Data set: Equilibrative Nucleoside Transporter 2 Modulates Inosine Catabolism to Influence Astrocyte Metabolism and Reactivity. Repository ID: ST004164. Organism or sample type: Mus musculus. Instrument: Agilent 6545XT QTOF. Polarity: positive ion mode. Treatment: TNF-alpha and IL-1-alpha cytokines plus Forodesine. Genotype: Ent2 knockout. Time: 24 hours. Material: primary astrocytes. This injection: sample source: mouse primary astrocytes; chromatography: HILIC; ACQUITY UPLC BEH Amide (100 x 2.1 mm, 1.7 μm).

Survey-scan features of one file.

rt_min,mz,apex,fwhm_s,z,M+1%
1.85,251.982,3.5e2,6,-,-
1.85,157.134,2.5e2,3,-,-
1.85,167.106,7.6e2,13,-,-
1.85,99.044,7.6e2,13,-,-
1.85,175.001,6.6e2,4,-,-
1.85,113.060,6.3e2,14,-,-
1.85,83.085,4.2e2,5,-,-
1.85,152.022,4.0e2,8,-,-
1.85,199.983,3.7e2,11,-,-
1.85,211.134,3.2e2,5,-,-
1.85,189.072,3.2e2,2,-,-
1.86,123.081,1.2e3,15,-,-
1.86,103.086,1.2e3,5,-,-
1.86,86.060,1.1e3,14,-,-
1.86,80.948,7.5e2,2,-,-
1.86,118.122,6.2e2,4,-,-
1.86,101.060,5.6e2,14,-,-
1.86,96.922,5.5e2,2,-,-
1.86,253.062,5.2e2,2,-,-
1.86,222.112,4.6e2,13,-,-
1.86,85.028,4.1e2,4,-,-
1.86,128.071,4.0e2,9,-,-
1.86,290.123,3.9e2,5,-,-
1.86,141.091,3.5e2,7,-,-
1.86,240.101,3.4e2,3,-,-
1.86,493.399,3.3e2,2,-,-
1.86,299.015,2.8e2,2,-,-
1.86,139.094,2.7e2,2,-,-
1.86,318.237,2.4e2,3,-,-
1.87,239.015,1.5e3,9,-,-
1.87,231.080,1.4e3,4,-,-
1.87,376.183,9.0e2,4,-,-
1.87,213.068,8.8e2,3,-,-
1.87,120.019,7.2e2,2,-,-
1.87,82.040,5.1e2,3,-,-
1.87,287.142,5.0e2,6,-,-
1.87,367.281,4.9e2,2,-,-
1.87,108.044,4.5e2,2,-,-
1.87,158.028,4.5e2,9,-,-
1.87,185.165,4.4e2,3,-,-
1.87,183.102,4.4e2,13,-,-
1.87,111.043,3.9e2,8,-,-
1.87,193.994,3.8e2,2,-,-
1.87,114.893,3.6e2,2,-,-
1.87,157.086,3.6e2,6,-,-
1.87,250.986,3.5e2,2,-,-
1.87,227.127,2.9e2,7,-,-
1.88,201.087,1.4e3,5,-,-
1.88,272.185,9.3e2,8,-,-
1.88,112.895,8.4e2,3,-,-
1.88,77.038,6.5e2,11,-,-
1.88,183.996,5.9e2,2,-,-
1.88,399.346,5.7e2,5,-,-
1.88,109.101,5.1e2,13,-,-
1.88,244.011,5.0e2,4,-,-
1.88,207.025,4.2e2,3,-,-
1.88,425.362,4.1e2,5,-,-
1.89,119.073,1.3e3,3,-,-
1.89,149.024,1.1e3,2,-,-
1.89,444.056,9.5e2,5,-,-
1.89,225.035,7.6e2,4,-,-
1.89,141.010,7.1e2,3,-,-
1.89,91.054,6.5e2,7,-,-
1.89,118.066,5.9e2,4,-,-
1.89,165.009,4.5e2,2,-,-
1.89,442.059,3.6e2,3,-,-
1.90,446.053,1.1e3,4,-,-
1.90,711.067,9.1e2,4,-,-
1.90,499.056,7.9e2,4,-,-
1.90,715.062,6.6e2,5,-,-
1.90,497.059,6.4e2,4,-,-
1.90,709.069,4.2e2,3,-,-
1.90,717.058,3.8e2,3,-,-
1.90,713.065,1.0e3,4,-,-
1.90,391.052,9.5e2,7,-,-
1.90,448.050,6.3e2,4,-,-
1.90,501.053,5.4e2,5,-,-
1.90,395.047,4.3e2,7,-,-
1.90,389.055,3.6e2,4,-,-
1.92,393.050,8.6e2,7,-,-
1.94,552.058,4.1e2,5,-,-
1.94,553.056,3.8e2,9,-,-
1.95,1198.079,3.5e2,9,-,-
1.95,1190.090,3.1e2,6,-,-
1.95,339.048,2.9e2,5,-,-
1.96,1196.082,4.8e2,12,-,-
1.97,1194.086,5.2e2,12,-,-
1.97,1192.088,4.5e2,12,-,-
1.97,73.034,3.4e2,13,-,-
1.99,124.041,8.6e2,15,-,-
2.01,90.060,9.9e2,14,-,-
2.05,141.067,1.5e3,14,-,-
2.05,71.037,9.5e2,15,-,-
2.05,143.063,9.2e2,14,-,-
2.05,552.059,3.6e2,4,-,-
2.06,181.037,1.4e3,13,-,-
2.07,232.043,1.6e3,14,-,-
2.07,230.046,1.2e3,14,-,-
2.07,234.040,7.2e2,15,-,-
2.07,194.070,6.8e2,13,-,-
2.07,126.037,6.1e2,14,-,-
2.08,107.087,9.0e2,20,-,-
2.08,342.044,6.2e2,14,-,-
2.08,289.040,6.0e2,13,-,-
2.08,95.024,4.2e2,5,-,-
2.08,249.070,4.0e2,8,-,-
2.09,196.067,6.7e2,16,-,-
2.09,246.170,5.4e2,6,-,-
2.10,150.022,8.6e2,2,-,-
2.10,147.077,4.4e2,6,-,-
2.10,183.996,1.6e3,5,-,-
2.10,181.999,1.5e3,5,-,-
2.10,83.911,1.2e3,25,-,-
2.11,343.005,8.3e2,5,-,-
2.11,110.035,6.2e2,4,-,-
2.11,291.998,5.9e2,5,-,-
2.11,199.969,5.8e2,4,-,-
2.11,186.953,5.5e2,4,-,-
2.11,288.005,5.2e2,4,-,-
2.11,185.993,5.1e2,3,-,-
2.11,236.999,4.3e2,4,-,-
2.11,93.019,4.2e2,3,-,-
2.11,358.978,3.9e2,4,-,-
2.11,235.002,3.8e2,4,-,-
2.11,285.101,3.3e2,3,-,-
2.11,82.914,3.2e2,3,-,-
2.12,345.001,6.6e2,4,-,-
2.12,110.045,6.6e2,5,-,-
2.12,290.002,6.6e2,5,-,-
2.12,197.973,4.8e2,5,-,-
2.12,341.008,3.8e2,4,-,-
2.12,398.276,3.6e2,3,-,-
2.12,71.086,3.5e2,8,-,-
2.12,104.106,3.0e2,4,-,-
2.13,399.346,7.9e2,21,-,-
2.13,314.092,6.9e2,5,-,-
2.13,109.064,6.6e2,4,-,-
2.13,204.926,4.8e2,3,-,-
2.13,81.913,3.0e2,12,-,-
2.14,149.024,1.5e3,11,-,-
2.14,55.054,6.6e2,19,-,-
2.14,78.984,6.0e2,7,-,-
2.14,111.044,6.0e2,20,-,-
2.14,112.076,4.0e2,6,-,-
2.14,108.044,3.7e2,5,-,-
2.14,202.927,3.5e2,3,-,-
2.14,114.893,3.4e2,10,-,-
2.14,244.153,2.9e2,6,-,-
2.15,281.189,1.2e3,6,2,40
2.15,95.086,1.1e3,19,-,-
2.15,81.070,1.0e3,21,-,-
2.15,337.152,6.9e2,3,-,-
2.15,198.123,6.7e2,4,-,-
2.15,427.377,6.2e2,19,-,-
2.15,695.342,4.6e2,6,-,-
2.15,402.232,4.1e2,4,-,-
2.15,313.096,3.7e2,3,-,-
2.15,57.070,3.5e2,4,-,-
2.15,114.066,1.1e3,9,-,-
2.15,115.076,8.9e2,19,-,-
2.15,169.086,7.5e2,15,-,-
2.15,101.060,7.4e2,20,-,-
2.15,96.922,6.2e2,12,-,-
2.15,85.910,6.1e2,22,-,-
2.15,137.097,5.1e2,4,-,-
2.15,128.070,5.0e2,20,-,-
2.15,195.138,4.1e2,19,-,-
2.15,179.106,3.0e2,11,-,-
2.16,112.895,6.8e2,11,-,-
2.16,199.983,4.0e2,15,-,-
2.16,155.107,3.6e2,18,-,-
2.16,116.071,3.4e2,3,-,-
2.16,250.986,2.7e2,3,-,-
2.17,93.070,1.0e3,15,-,-
2.17,125.071,7.2e2,23,-,-
2.17,127.075,5.8e2,16,-,-
2.17,216.031,4.8e2,13,-,-
2.17,229.154,4.3e2,6,-,-
2.17,653.358,4.1e2,5,-,-
2.17,130.086,4.1e2,14,-,-
2.18,56.049,1.5e3,6,-,-
2.18,223.068,1.3e3,5,-,-
2.18,140.016,1.1e3,5,-,-
2.18,96.056,7.4e2,6,-,-
2.18,144.011,6.3e2,5,-,-
2.18,232.128,5.7e2,8,-,-
2.18,80.050,5.5e2,6,-,-
2.18,123.117,4.9e2,19,-,-
2.18,425.362,4.4e2,18,-,-
2.18,150.112,3.9e2,3,-,-
2.18,108.080,3.6e2,8,-,-
2.18,239.046,3.0e2,4,-,-
2.18,226.179,2.8e2,2,-,-
2.19,155.081,1.3e3,6,-,-
2.19,102.055,1.0e3,5,-,-
2.19,183.077,8.9e2,4,-,-
2.19,73.011,8.8e2,6,-,-
2.19,167.107,8.1e2,20,-,-
2.19,153.091,5.4e2,20,-,-
2.19,199.090,5.2e2,9,-,-
2.19,90.038,4.6e2,4,-,-
2.19,57.034,4.5e2,12,-,-
2.19,171.059,3.9e2,3,-,-
2.19,105.070,3.8e2,8,-,-
2.20,77.038,1.6e3,8,-,-
2.20,98.060,1.5e3,7,-,-
2.20,107.049,1.4e3,6,-,-
2.20,91.054,9.8e2,10,-,-
2.20,170.044,7.1e2,6,-,-
2.20,80.948,6.5e2,13,-,-
2.20,190.015,6.2e2,9,-,-
2.20,243.040,6.0e2,5,-,-
2.20,83.085,4.4e2,19,-,-
2.20,98.005,3.5e2,2,-,-
2.20,95.049,3.2e2,9,-,-
2.20,141.101,3.2e2,8,-,-
2.20,86.990,1.4e3,5,-,-
2.20,131.049,1.2e3,6,-,-
2.20,79.054,1.2e3,8,-,-
2.20,239.186,9.4e2,7,-,-
2.20,157.043,7.4e2,7,-,-
2.20,109.101,7.1e2,20,-,-
2.20,156.048,7.0e2,10,-,-
2.20,89.042,6.4e2,8,-,-
2.20,94.040,5.6e2,16,-,-
2.20,395.043,5.2e2,8,-,-
2.20,139.032,4.7e2,3,-,-
2.20,154.033,4.5e2,8,-,-
2.20,341.188,4.1e2,7,-,-
2.20,358.207,3.9e2,3,-,-
2.20,173.080,3.2e2,9,-,-
2.20,226.107,2.9e2,9,-,-
2.21,70.065,1.5e3,11,-,-
2.21,96.080,9.1e2,43,-,-
2.21,202.179,6.2e2,46,-,-
2.21,149.059,4.1e2,7,-,-
2.21,83.050,4.0e2,4,-,-
2.21,119.087,4.0e2,18,-,-
2.21,157.085,3.8e2,13,-,-
2.21,125.096,3.3e2,3,-,-
2.21,208.108,3.2e2,4,-,-
2.21,211.133,3.0e2,2,-,-
2.21,128.126,2.5e2,3,-,-
2.22,269.088,1.2e3,13,-,-
2.22,85.028,1.1e3,11,-,-
2.22,119.035,1.0e3,12,-,-
2.22,165.090,3.6e2,5,-,-
2.22,88.076,3.5e2,7,-,-
2.23,276.178,4.6e2,16,-,-
2.23,235.020,3.4e2,4,-,-
2.23,111.055,3.3e2,5,-,-
2.24,117.023,1.0e3,4,-,-
2.24,247.074,8.6e2,8,-,-
2.24,139.050,7.7e2,16,-,-
2.24,339.194,7.0e2,7,-,-
2.24,297.154,5.2e2,8,-,-
2.24,303.010,4.0e2,5,-,-
2.24,199.107,3.9e2,4,-,-
2.24,372.008,3.5e2,3,-,-
2.24,393.285,2.4e2,4,-,-
2.24,209.118,2.3e2,5,-,-
2.25,147.988,1.6e3,5,-,-
2.25,121.101,7.2e2,20,-,-
2.25,160.095,5.4e2,6,-,-
2.25,421.328,4.0e2,16,-,-
2.25,82.914,3.1e2,8,-,-
2.25,168.065,1.6e3,5,-,-
2.25,132.080,1.2e3,8,-,-
2.25,146.060,8.9e2,8,-,-
2.25,205.097,6.3e2,8,-,-
2.25,144.081,5.4e2,6,-,-
2.25,118.066,4.8e2,10,-,-
2.25,167.068,3.8e2,10,-,-
2.25,225.206,3.3e2,10,-,-
2.26,253.075,1.2e3,4,-,-
2.26,95.060,1.1e3,5,-,-
2.26,240.043,9.3e2,5,-,-
2.26,223.977,8.3e2,20,-,-
2.26,156.077,5.4e2,6,-,-
2.26,227.095,5.3e2,6,-,-
2.26,124.085,4.3e2,23,-,-
2.26,121.064,4.1e2,18,-,-
2.26,131.070,4.0e2,5,-,-
2.26,243.131,3.9e2,8,-,-
2.26,257.068,3.5e2,9,-,-
2.26,109.051,2.7e2,4,-,-
2.27,130.065,7.2e2,5,-,-
2.27,139.075,6.4e2,20,-,-
2.27,196.053,4.8e2,3,-,-
2.27,165.054,4.0e2,7,-,-
2.27,88.039,3.8e2,3,-,-
2.27,225.081,3.1e2,3,-,-
2.27,133.085,2.6e2,3,-,-
2.28,83.060,1.6e3,45,-,-
2.28,123.055,4.9e2,23,-,-
2.29,75.055,9.8e2,5,-,-
2.29,111.080,7.6e2,9,-,-
2.29,231.025,4.7e2,25,-,-
2.29,251.982,4.1e2,18,-,-
2.29,210.196,3.8e2,22,-,-
2.29,359.127,3.8e2,11,-,-
2.29,121.040,3.1e2,8,-,-
2.29,150.112,2.6e2,3,-,-
2.30,98.975,1.3e3,27,-,-
2.30,326.091,8.1e2,10,-,-
2.30,182.080,6.7e2,19,-,-
2.30,116.071,5.4e2,13,-,-
2.30,155.070,4.8e2,12,-,-
2.30,383.183,3.6e2,5,-,-
2.30,323.146,3.2e2,2,-,-
2.30,165.092,3.1e2,6,-,-
2.30,196.168,2.8e2,5,-,-
2.30,253.128,6.3e2,7,-,-
2.30,183.102,4.8e2,20,-,-
2.30,391.284,4.2e2,18,-,-
2.30,136.075,3.6e2,7,-,-
2.31,99.044,9.4e2,20,-,-
2.31,181.123,4.3e2,18,-,-
2.31,89.059,3.5e2,12,-,-
2.31,173.091,3.3e2,4,-,-
2.32,86.060,1.4e3,18,-,-
2.32,82.998,5.5e2,27,-,-
2.32,367.160,4.7e2,4,-,-
2.33,200.095,8.7e2,12,-,-
2.33,358.136,7.2e2,10,-,-
2.33,141.091,5.1e2,10,-,-
2.33,215.139,4.5e2,5,-,-
2.33,124.025,4.4e2,25,-,-
2.33,237.194,3.3e2,3,-,-
2.34,355.117,1.5e3,10,-,-
2.34,199.054,8.0e2,4,-,-
2.34,99.099,5.1e2,21,-,-
2.34,162.021,4.3e2,3,-,-
2.34,144.011,3.7e2,3,-,-
2.34,114.092,2.4e2,4,-,-
2.35,222.085,8.9e2,5,-,-
2.35,102.001,6.7e2,4,-,-
2.35,129.066,4.8e2,3,-,-
2.35,118.013,4.8e2,2,-,-
2.35,140.125,4.5e2,31,-,-
2.35,313.052,4.0e2,11,-,-
2.35,126.055,3.2e2,3,-,-
2.35,296.243,3.1e2,6,-,-
2.35,123.081,1.6e3,20,-,-
2.35,213.032,1.4e3,4,-,-
2.35,168.011,1.1e3,5,-,-
2.35,250.080,1.1e3,4,-,-
2.35,306.050,1.1e3,4,-,-
2.35,104.071,1.1e3,16,-,-
2.35,113.059,1.1e3,20,-,-
2.35,228.098,9.9e2,5,-,-
2.35,386.083,8.6e2,7,-,-
2.35,233.059,7.7e2,6,-,-
2.35,322.022,6.6e2,5,-,-
2.35,247.057,6.6e2,4,-,-
2.35,216.080,4.5e2,3,-,-
2.35,267.040,4.3e2,2,-,-
2.35,173.038,4.3e2,3,-,-
2.35,125.096,4.0e2,6,-,-
2.35,229.027,3.9e2,2,-,-
2.36,85.085,1.5e3,25,-,-
2.36,100.040,1.4e3,5,-,-
2.36,98.006,1.1e3,4,-,-
2.36,242.127,1.1e3,13,-,-
2.36,395.089,9.3e2,9,-,-
2.36,101.071,9.1e2,5,-,-
2.36,225.132,5.3e2,46,-,-
2.36,324.007,5.1e2,5,-,-
2.36,188.037,5.1e2,4,-,-
2.36,204.226,5.1e2,15,-,-
2.36,172.181,4.3e2,17,-,-
2.36,140.016,4.2e2,2,-,-
2.36,180.102,4.0e2,15,-,-
2.36,255.041,4.0e2,4,-,-
2.36,175.001,3.0e2,9,-,-
2.37,266.074,8.8e2,6,-,-
2.37,156.048,8.1e2,3,-,-
2.37,95.024,7.7e2,6,-,-
2.37,173.074,6.0e2,3,-,-
2.37,233.057,5.5e2,4,-,-
2.37,85.065,5.3e2,19,-,-
2.37,170.128,5.3e2,3,-,-
2.37,292.096,4.8e2,8,-,-
2.37,80.050,4.5e2,6,-,-
2.37,183.079,4.3e2,4,-,-
2.37,122.096,3.9e2,27,-,-
2.37,158.027,3.9e2,5,-,-
2.37,140.102,3.3e2,4,-,-
2.37,393.284,3.1e2,5,-,-
2.37,327.141,2.9e2,4,-,-
2.37,206.090,2.7e2,3,-,-
2.38,90.055,1.1e3,5,-,-
2.38,82.065,1.0e3,30,-,-
2.38,174.124,6.0e2,7,-,-
2.38,158.050,5.1e2,4,-,-
2.38,87.044,4.7e2,8,-,-
2.38,157.169,4.6e2,13,-,-
2.38,118.122,4.1e2,10,-,-
2.38,211.133,2.7e2,5,-,-
2.39,109.076,1.6e3,9,-,-
